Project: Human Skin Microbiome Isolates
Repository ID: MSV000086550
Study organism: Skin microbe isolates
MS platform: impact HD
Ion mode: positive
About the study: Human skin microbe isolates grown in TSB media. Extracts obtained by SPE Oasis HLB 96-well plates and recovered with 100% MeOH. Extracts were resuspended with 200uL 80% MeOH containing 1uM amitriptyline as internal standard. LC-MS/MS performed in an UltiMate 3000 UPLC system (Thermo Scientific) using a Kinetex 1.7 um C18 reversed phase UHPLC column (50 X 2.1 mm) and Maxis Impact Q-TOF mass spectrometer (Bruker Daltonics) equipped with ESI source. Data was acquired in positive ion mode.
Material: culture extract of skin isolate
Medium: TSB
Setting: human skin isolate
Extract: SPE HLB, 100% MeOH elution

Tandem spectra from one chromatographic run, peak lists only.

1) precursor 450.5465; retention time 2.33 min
Dominant, above 33% of base peak:
130.9764, 148.9903, 187.0081, 205.0210, 223.0318
Intermediate, 8-33%:
98.9466, 112.9635, 167.0044, 188.0088, 207.0354, 307.9819
Minor, below 8%:
129.0750, 211.9934, 235.0890, 359.0062

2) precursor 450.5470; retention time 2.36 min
Dominant, above 33% of base peak:
130.9762, 148.9893, 187.0087, 205.0208
Intermediate, 8-33%:
98.9464, 120.0558, 143.0971, 155.0585, 166.9995, 171.0558, 189.0707, 191.0024, 223.0331

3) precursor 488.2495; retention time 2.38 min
Dominant, above 33% of base peak:
70.0320, 104.0237, 130.0243, 147.0533, 183.1296, 201.0882, 229.0865, 342.1753, 357.2045
Intermediate, 8-33%:
86.0669, 126.0274, 171.0553, 181.0786, 184.1334, 211.1255, 212.1318, 244.1161, 245.1162, 260.1443, 341.1736, 358.2058, 488.2522

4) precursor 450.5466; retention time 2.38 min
Dominant, above 33% of base peak:
130.9771, 148.9888, 187.0076, 205.0203
Intermediate, 8-33%:
70.0317, 112.9642, 129.0747, 167.0015, 207.0974, 223.0331, 279.1204
Minor, below 8%:
100.9613, 143.0953, 175.0095, 177.9716

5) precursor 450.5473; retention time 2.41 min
Dominant, above 33% of base peak:
130.9760, 148.9888, 187.0082, 205.0205, 223.0352
Intermediate, 8-33%:
86.0311, 112.0584, 116.9597, 127.0599, 129.0784, 134.9719, 136.0540, 167.0016, 211.1241, 279.1204

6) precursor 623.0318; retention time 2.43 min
Dominant, above 33% of base peak:
477.9851, 540.0038, 623.0314
Intermediate, 8-33%:
289.9309, 331.9438, 351.9517, 393.9633, 413.9705, 415.9659, 455.9823, 475.9900, 541.0056, 558.0148
Minor, below 8%:
269.9242, 287.9347, 290.9157, 291.9271, 329.9484, 353.9464, 373.9569, 395.9608, 457.9779

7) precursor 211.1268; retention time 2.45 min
Dominant, above 33% of base peak:
70.0323, 98.0309, 138.1043, 154.0511, 211.1277
Intermediate, 8-33%:
86.0656, 114.0636, 122.9953, 130.9767, 153.0443, 155.0555, 155.1310, 183.1274, 194.0982
Minor, below 8%:
72.0116, 92.9910, 110.0309, 126.0551, 134.0351, 139.1080, 148.9909, 166.1044

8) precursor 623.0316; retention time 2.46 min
Dominant, above 33% of base peak:
477.9854, 540.0036, 623.0315
Intermediate, 8-33%:
289.9314, 331.9444, 351.9513, 393.9641, 413.9710, 415.9665, 455.9828, 475.9897, 541.0070, 558.0150
Minor, below 8%:
125.9660, 269.9236, 287.9367, 290.9159, 291.9268, 333.9401, 373.9556, 395.9603, 457.9786

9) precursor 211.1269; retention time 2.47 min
Dominant, above 33% of base peak:
70.0324, 98.0304, 114.0640, 138.1044, 154.0521, 211.1263
Intermediate, 8-33%:
72.0131, 86.0661, 110.0357, 112.0033, 130.9760, 137.0489, 153.0428, 155.0546, 155.1319, 183.1296, 194.0989
Minor, below 8%:
98.9934, 116.9880, 127.0635, 134.9991, 150.9455

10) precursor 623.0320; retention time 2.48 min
Dominant, above 33% of base peak:
477.9856, 540.0042, 558.0153, 623.0320
Intermediate, 8-33%:
289.9323, 331.9451, 351.9516, 393.9637, 413.9717, 415.9659, 455.9827, 475.9902, 541.0077
Minor, below 8%:
269.9244, 290.9148, 291.9273, 329.9493, 333.9391, 353.9473, 373.9566, 395.9592, 457.9789

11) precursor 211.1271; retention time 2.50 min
Dominant, above 33% of base peak:
70.0325, 98.0316, 138.1030, 154.0513, 211.1264
Intermediate, 8-33%:
72.0114, 86.0653, 104.9826, 111.9988, 114.0644, 122.9973, 127.0617, 130.9761, 153.0444, 155.1316, 183.1273, 194.0988
Minor, below 8%:
68.0169, 72.0483, 99.0638, 124.0863, 139.1096

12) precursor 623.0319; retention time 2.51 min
Dominant, above 33% of base peak:
477.9853, 540.0040, 558.0150, 623.0315
Intermediate, 8-33%:
331.9438, 351.9523, 393.9640, 413.9705, 415.9666, 455.9826, 475.9896, 541.0074
Minor, below 8%:
125.9665, 287.9368, 289.9315, 290.9161, 291.9271, 329.9484, 353.9470, 373.9560, 395.9604, 457.9789

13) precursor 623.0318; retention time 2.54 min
Dominant, above 33% of base peak:
477.9855, 540.0037, 558.0142, 623.0316
Intermediate, 8-33%:
289.9312, 331.9437, 351.9517, 393.9635, 413.9704, 415.9659, 455.9826, 475.9893, 541.0068
Minor, below 8%:
269.9223, 287.9348, 290.9155, 291.9276, 329.9495, 333.9401, 353.9477, 395.9583, 457.9785

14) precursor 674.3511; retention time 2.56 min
Dominant, above 33% of base peak:
244.1142
Intermediate, 8-33%:
147.0536, 233.1130, 245.1161, 261.1094, 504.2411
Minor, below 8%:
70.0325, 86.0289, 127.0621, 143.0566, 143.0969, 155.0609, 171.0560, 171.0903, 189.0694, 226.1053, 227.0881, 234.1199, 268.1572, 407.1871, 408.1835, 505.2475

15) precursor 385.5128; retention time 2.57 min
Dominant, above 33% of base peak:
127.0616, 155.0591
Intermediate, 8-33%:
70.0315, 268.1519
Minor, below 8%:
86.0665, 116.0435, 120.0542, 128.0634, 129.0759, 130.9767, 143.0949, 148.9888, 156.0616, 183.1282, 191.0030, 209.0167, 235.0979, 240.1546, 319.0411, 327.1273

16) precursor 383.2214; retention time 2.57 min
Dominant, above 33% of base peak:
127.0613, 155.0586
Intermediate, 8-33%:
70.0326, 116.0451, 128.0652
Minor, below 8%:
86.0664, 120.0560, 136.0502, 148.9885, 156.0603, 164.9642, 171.0524, 175.0245, 215.0427, 240.1545, 268.1574

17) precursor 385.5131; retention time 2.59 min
Dominant, above 33% of base peak:
127.0620, 155.0595
Intermediate, 8-33%:
84.0494, 86.0656, 116.0437, 129.0762, 130.9758, 143.0591, 148.9890, 156.0634, 169.1113, 240.1569
Minor, below 8%:
70.0326, 84.0116, 143.0919, 166.9997, 171.0495, 176.9870, 191.0014, 197.1119, 211.1278, 343.0868

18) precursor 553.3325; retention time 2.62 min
Dominant, above 33% of base peak:
244.1141
Intermediate, 8-33%:
147.0532, 183.1300, 211.1270, 245.1174
Minor, below 8%:
70.0321, 86.0661, 115.0596, 126.0306, 129.0771, 130.0250, 169.1115, 197.1091, 198.1070, 212.1295, 227.0858, 292.1906, 310.2016, 343.1884, 407.2605, 440.2464, 553.3324

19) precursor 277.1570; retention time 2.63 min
Dominant, above 33% of base peak:
70.0324, 84.0139, 86.0658, 98.9469, 120.0544, 130.0257, 147.0530, 169.1117, 183.1286, 211.1264
Intermediate, 8-33%:
98.0311, 116.9605, 117.0434, 166.0635, 194.1214, 194.9993, 197.1091, 212.1305, 218.0914, 227.0865, 233.1160, 244.1119

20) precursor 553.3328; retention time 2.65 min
Dominant, above 33% of base peak:
244.1140
Intermediate, 8-33%:
70.0322, 147.0534, 183.1304, 211.1271, 245.1162, 553.3301
Minor, below 8%:
86.0661, 126.0278, 127.0609, 129.0762, 130.0244, 155.0578, 169.1132, 171.0549, 184.1319, 197.1085, 212.1290, 227.0866, 242.0996, 310.2013, 343.1873

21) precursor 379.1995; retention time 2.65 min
Dominant, above 33% of base peak:
110.0444, 129.0775, 166.0405, 251.1344, 263.1238
Intermediate, 8-33%:
70.0327, 84.0507, 120.0538, 130.9774, 148.9884, 167.0028, 176.0966, 209.0775, 223.1380, 226.1019, 234.1074, 235.1042, 244.1155, 252.1445, 264.1275, 279.1320, 364.1665

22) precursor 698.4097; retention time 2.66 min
Dominant, above 33% of base peak:
183.1299, 211.1274, 217.1009, 312.1803, 318.1550, 528.3000
Intermediate, 8-33%:
143.0946, 171.0920, 199.0908, 215.1214, 218.1052, 268.1518, 294.1691, 300.1432, 313.1831, 365.2074, 383.2218, 482.2918, 529.3047
Minor, below 8%:
184.1312, 212.1302, 483.2998

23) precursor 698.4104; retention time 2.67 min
Dominant, above 33% of base peak:
183.1301, 211.1266, 217.1018, 312.1810, 318.1559, 528.3012
Intermediate, 8-33%:
70.0323, 171.0552, 171.0921, 199.0897, 215.1222, 268.1535, 294.1693, 300.1440, 313.1847, 383.2217, 482.2933, 529.3029
Minor, below 8%:
127.0620, 129.0786, 226.1025, 381.2430

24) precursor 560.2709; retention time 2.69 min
Dominant, above 33% of base peak:
169.0759, 245.0986
Intermediate, 8-33%:
70.0324, 120.0543, 141.0787, 217.1178, 246.1024, 316.1555, 392.1718
Minor, below 8%:
127.0621, 129.0770, 148.0359, 155.0589, 170.0775, 171.0562, 189.0674, 226.1046, 226.1380, 227.0905, 298.1440, 489.2267, 560.2687

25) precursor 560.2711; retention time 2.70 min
Dominant, above 33% of base peak:
141.0790, 169.0762, 245.0980
Intermediate, 8-33%:
70.0326, 120.0548, 217.1169, 246.1014
Minor, below 8%:
84.0491, 86.0290, 86.0648, 115.0592, 127.0619, 129.0783, 130.9746, 171.0550, 183.1303, 187.0538, 298.1423, 316.1558, 392.1738, 413.2095, 560.2689

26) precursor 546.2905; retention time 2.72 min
Dominant, above 33% of base peak:
233.1127, 261.1099
Intermediate, 8-33%:
70.0312, 84.0493, 86.0295, 116.0429, 127.0612, 130.9772, 136.0501, 143.0568, 143.0961, 148.9863, 155.0595, 171.0578, 197.1112, 234.1184, 244.1130, 268.1500, 269.1513, 279.1208, 280.1197, 376.1758

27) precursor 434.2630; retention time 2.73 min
Dominant, above 33% of base peak:
147.0532, 244.1133
Intermediate, 8-33%:
70.0328, 129.0775, 130.0241, 148.9886, 169.0758, 169.1143, 216.1175, 227.0874, 245.1166, 247.0951, 297.1800, 315.1938, 353.2085, 369.2414, 428.2802
Minor, below 8%:
130.9778, 138.1028, 141.0784, 256.1518, 310.2001

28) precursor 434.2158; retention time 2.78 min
Dominant, above 33% of base peak:
110.0438, 129.0772, 263.1249
Intermediate, 8-33%:
70.0321, 84.0508, 86.0671, 120.0545, 166.0390, 176.0973, 221.1232, 223.1394, 226.1027, 244.1153, 251.1359, 264.1270, 289.1472, 302.1370, 337.1395, 351.2407, 355.1521, 434.2147
Minor, below 8%:
181.0409

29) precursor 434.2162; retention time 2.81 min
Dominant, above 33% of base peak:
110.0441, 129.0775, 263.1249
Intermediate, 8-33%:
70.0325, 84.0498, 120.0546, 166.0393, 166.0638, 176.0989, 181.0400, 207.1286, 221.1230, 223.1387, 226.1013, 234.1045, 244.1152, 251.1343, 264.1270, 289.1468, 337.1394, 355.1517, 434.2164

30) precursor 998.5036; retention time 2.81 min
Dominant, above 33% of base peak:
998.5022
Intermediate, 8-33%:
597.2703, 630.3253, 710.3549, 866.4481, 867.4492, 981.4766
Minor, below 8%:
201.0858, 229.0865, 342.1736, 399.1954, 470.2706, 482.2582, 498.2709, 521.2712, 613.3017, 631.3311, 682.3578, 711.3577, 712.3629, 767.3727, 982.4734
